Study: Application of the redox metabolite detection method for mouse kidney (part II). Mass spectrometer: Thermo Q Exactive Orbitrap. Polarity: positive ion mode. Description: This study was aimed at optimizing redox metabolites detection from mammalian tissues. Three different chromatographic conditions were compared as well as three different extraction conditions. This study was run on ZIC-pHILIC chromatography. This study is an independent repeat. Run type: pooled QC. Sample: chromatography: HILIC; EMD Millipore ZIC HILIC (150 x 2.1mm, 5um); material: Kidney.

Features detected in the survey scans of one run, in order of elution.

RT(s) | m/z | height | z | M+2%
1154 | 362.897 | 2.0e5 | - | -
1154 | 186.944 | 1.4e5 | - | -
1156 | 218.948 | 2.3e5 | - | -
1156 | 406.887 | 7.4e4 | - | -
1156 | 186.912 | 5.8e4 | - | -
1156 | 528.830 | 4.6e4 | - | -
1156 | 328.910 | 3.7e4 | - | -
1156 | 572.792 | 3.5e4 | - | -
1157 | 292.908 | 8.8e4 | - | -
1157 | 366.868 | 8.6e4 | - | -
1157 | 450.851 | 6.1e4 | - | -
1157 | 346.895 | 4.5e4 | - | -
1157 | 240.930 | 4.2e4 | - | -
1157 | 472.833 | 4.0e4 | - | -
1159 | 268.893 | 3.5e5 | - | -
1159 | 308.885 | 2.8e5 | - | -
1159 | 226.936 | 1.1e5 | - | -
1159 | 284.920 | 9.5e4 | - | -
1159 | 242.914 | 7.2e4 | - | -
1159 | 226.904 | 6.0e4 | - | -
1159 | 384.879 | 5.8e4 | - | -
1159 | 388.850 | 5.7e4 | - | -
1159 | 290.853 | 4.5e4 | - | -
1159 | 213.215 | 3.4e4 | - | -
1160 | 374.857 | 2.5e5 | - | -
1160 | 224.881 | 6.9e4 | - | -
1160 | 398.872 | 6.6e4 | - | -
1160 | 266.896 | 4.4e4 | - | -
1160 | 516.822 | 3.4e4 | - | -
1162 | 358.880 | 7.6e4 | - | -
1162 | 464.844 | 6.0e4 | - | -
1162 | 330.845 | 3.7e4 | - | -
1162 | 622.790 | 3.7e4 | - | -
1163 | 494.815 | 4.2e4 | - | -
1165 | 180.964 | 2.0e5 | - | -
1165 | 414.850 | 2.0e5 | - | -
1165 | 546.793 | 1.6e5 | - | -
1165 | 586.786 | 1.1e5 | - | -
1165 | 440.828 | 5.5e4 | - | -
1165 | 538.806 | 4.7e4 | - | -
1165 | 750.734 | 3.7e4 | - | -
1166 | 480.821 | 1.4e5 | - | -
1166 | 306.902 | 8.6e4 | - | -
1166 | 372.874 | 5.4e4 | - | -
1166 | 412.867 | 4.7e4 | - | -
1166 | 139.049 | 4.1e4 | - | -
1168 | 485.829 | 4.7e4 | - | -
1169 | 206.943 | 1.3e5 | - | -
1171 | 484.895 | 2.7e5 | - | -
1171 | 312.907 | 1.3e5 | - | -
1171 | 478.839 | 6.0e4 | - | -
1171 | 317.191 | 3.5e4 | - | -
1172 | 652.758 | 1.0e5 | - | -
1172 | 604.794 | 5.1e4 | - | -
1172 | 352.899 | 4.8e4 | - | -
1174 | 286.928 | 1.3e5 | - | -
1174 | 524.836 | 4.7e4 | - | -
1174 | 611.804 | 4.0e4 | - | -
1175 | 749.803 | 9.2e4 | - | -
1175 | 314.902 | 7.8e4 | - | -
1175 | 499.828 | 7.3e4 | - | -
1175 | 594.802 | 5.4e4 | - | -
1175 | 676.769 | 4.8e4 | - | -
1175 | 855.766 | 4.5e4 | - | -
1175 | 625.799 | 4.4e4 | - | -
1175 | 149.060 | 3.9e4 | - | -
1175 | 730.781 | 3.9e4 | - | -
1175 | 678.783 | 3.7e4 | - | -
1177 | 780.802 | 9.3e4 | - | -
1177 | 496.819 | 4.3e4 | - | -
1177 | 466.856 | 4.3e4 | - | -
1177 | 201.160 | 3.8e4 | - | -
1178 | 464.883 | 2.3e5 | - | -
1178 | 811.803 | 8.8e4 | - | -
1178 | 398.885 | 8.4e4 | - | -
1178 | 626.789 | 7.4e4 | - | -
1178 | 833.785 | 7.0e4 | - | -
1178 | 875.776 | 6.1e4 | - | -
1178 | 236.922 | 5.1e4 | - | -
1180 | 658.774 | 2.9e5 | - | -
1180 | 584.801 | 1.1e5 | - | -
1180 | 826.739 | 1.1e5 | - | -
1180 | 484.844 | 9.6e4 | - | -
1180 | 928.759 | 9.1e4 | - | -
1180 | 550.813 | 7.6e4 | - | -
1180 | 418.871 | 6.8e4 | - | -
1180 | 866.724 | 5.5e4 | - | -
1180 | 381.878 | 5.1e4 | - | -
1180 | 590.855 | 4.7e4 | - | -
1180 | 559.856 | 4.5e4 | - | -
1180 | 657.787 | 4.3e4 | - | -
1181 | 234.077 | 3.3e5 | - | -
1181 | 636.794 | 3.3e5 | - | -
1181 | 592.828 | 3.1e5 | - | -
1181 | 614.811 | 2.8e5 | - | -
1181 | 208.938 | 2.2e5 | - | -
1181 | 720.776 | 1.9e5 | - | -
1181 | 316.188 | 1.4e5 | - | -
1181 | 764.739 | 1.4e5 | - | -
1181 | 782.775 | 1.4e5 | - | -
1181 | 742.757 | 1.1e5 | - | -
1181 | 634.820 | 8.6e4 | - | -
1181 | 656.803 | 7.7e4 | - | -
1181 | 802.783 | 7.7e4 | - | -
1181 | 615.796 | 7.1e4 | - | -
1181 | 603.819 | 7.0e4 | - | -
1181 | 519.838 | 6.7e4 | - | -
1181 | 692.750 | 6.5e4 | - | -
1181 | 454.842 | 6.1e4 | - | -
1181 | 420.866 | 5.9e4 | - | -
1181 | 550.837 | 5.8e4 | - | -
1181 | 633.784 | 4.9e4 | - | -
1181 | 570.808 | 4.4e4 | - | -
1181 | 835.756 | 4.4e4 | - | -
1181 | 690.763 | 4.3e4 | - | -
1181 | 824.764 | 4.1e4 | - | -
1181 | 751.774 | 4.0e4 | - | -
1181 | 728.752 | 3.7e4 | - | -
1181 | 273.167 | 3.6e4 | - | -
1183 | 508.847 | 3.1e5 | - | -
1183 | 548.865 | 1.7e5 | - | -
1183 | 685.829 | 1.2e5 | - | -
1183 | 643.838 | 1.2e5 | - | -
1183 | 760.793 | 1.1e5 | - | -
1183 | 444.851 | 1.1e5 | - | -
1183 | 358.918 | 1.1e5 | - | -
1183 | 605.791 | 7.1e4 | - | -
1183 | 128.949 | 7.0e4 | - | -
1183 | 128.949 | 7.0e4 | - | -
1183 | 917.767 | 7.0e4 | - | -
1183 | 884.794 | 6.5e4 | - | -
1183 | 166.975 | 6.3e4 | - | -
1183 | 212.032 | 6.1e4 | - | -
1183 | 625.787 | 5.5e4 | - | -
1183 | 948.767 | 5.3e4 | - | -
1183 | 354.895 | 5.0e4 | - | -
1183 | 758.820 | 5.0e4 | - | -
1183 | 886.766 | 4.8e4 | - | -
1183 | 656.777 | 4.8e4 | - | -
1183 | 968.775 | 4.7e4 | - | -
1183 | 139.050 | 4.5e4 | - | -
1183 | 895.785 | 4.5e4 | - | -
1183 | 700.767 | 4.3e4 | - | -
1183 | 932.702 | 4.0e4 | - | -
1183 | 937.775 | 3.7e4 | - | -
1183 | 783.766 | 3.6e4 | - | -
1183 | 814.764 | 3.5e4 | - | -
1183 | 752.763 | 3.5e4 | - | -
1184 | 486.864 | 3.4e5 | - | -
1184 | 570.847 | 3.2e5 | - | -
1184 | 654.829 | 2.9e5 | - | -
1184 | 526.883 | 2.4e5 | - | -
1184 | 592.802 | 2.2e5 | - | -
1184 | 632.847 | 1.9e5 | - | -
1184 | 716.830 | 1.6e5 | - | -
1184 | 696.820 | 1.0e5 | - | -
1184 | 707.811 | 9.6e4 | - | -
1184 | 612.838 | 9.2e4 | - | -
1184 | 718.803 | 8.6e4 | - | -
1184 | 853.794 | 7.3e4 | - | -
1184 | 687.801 | 7.2e4 | - | -
1184 | 813.775 | 5.1e4 | - | -
1184 | 645.810 | 4.8e4 | - | -
1184 | 668.781 | 4.0e4 | - | -
1184 | 679.771 | 3.8e4 | - | -
1184 | 185.117 | 3.6e4 | - | -
1184 | 425.287 | 3.4e4 | - | -
1186 | 676.811 | 2.5e5 | 1 | -
1186 | 698.792 | 2.3e5 | - | -
1186 | 358.892 | 2.2e5 | - | -
1186 | 804.758 | 1.5e5 | - | -
1186 | 541.819 | 1.1e5 | - | -
1186 | 498.830 | 7.2e4 | - | -
1186 | 667.794 | 7.2e4 | - | -
1186 | 610.865 | 5.1e4 | - | -
1186 | 774.744 | 4.7e4 | - | -
1186 | 477.844 | 4.6e4 | - | -
1186 | 342.170 | 4.3e4 | - | -
1186 | 740.786 | 3.7e4 | - | -
1187 | 140.971 | 3.0e5 | - | -
1187 | 380.900 | 2.0e5 | - | -
1187 | 822.793 | 1.3e5 | - | -
1187 | 623.829 | 1.1e5 | - | -
1187 | 674.838 | 9.1e4 | - | -
1187 | 800.812 | 8.7e4 | - | -
1187 | 561.828 | 7.7e4 | - | -
1187 | 274.935 | 7.4e4 | - | -
1187 | 844.776 | 7.4e4 | - | -
1187 | 212.936 | 7.3e4 | - | -
1187 | 864.785 | 7.1e4 | - | -
1187 | 729.793 | 6.3e4 | - | -
1187 | 625.798 | 5.6e4 | - | -
1187 | 342.886 | 5.5e4 | - | -
1187 | 590.807 | 5.4e4 | - | -
1187 | 276.914 | 5.3e4 | - | -
1187 | 950.739 | 5.2e4 | - | -
1187 | 549.803 | 5.1e4 | - | -
1187 | 954.684 | 4.9e4 | - | -
1187 | 694.847 | 4.7e4 | - | -
1187 | 663.847 | 3.9e4 | - | -
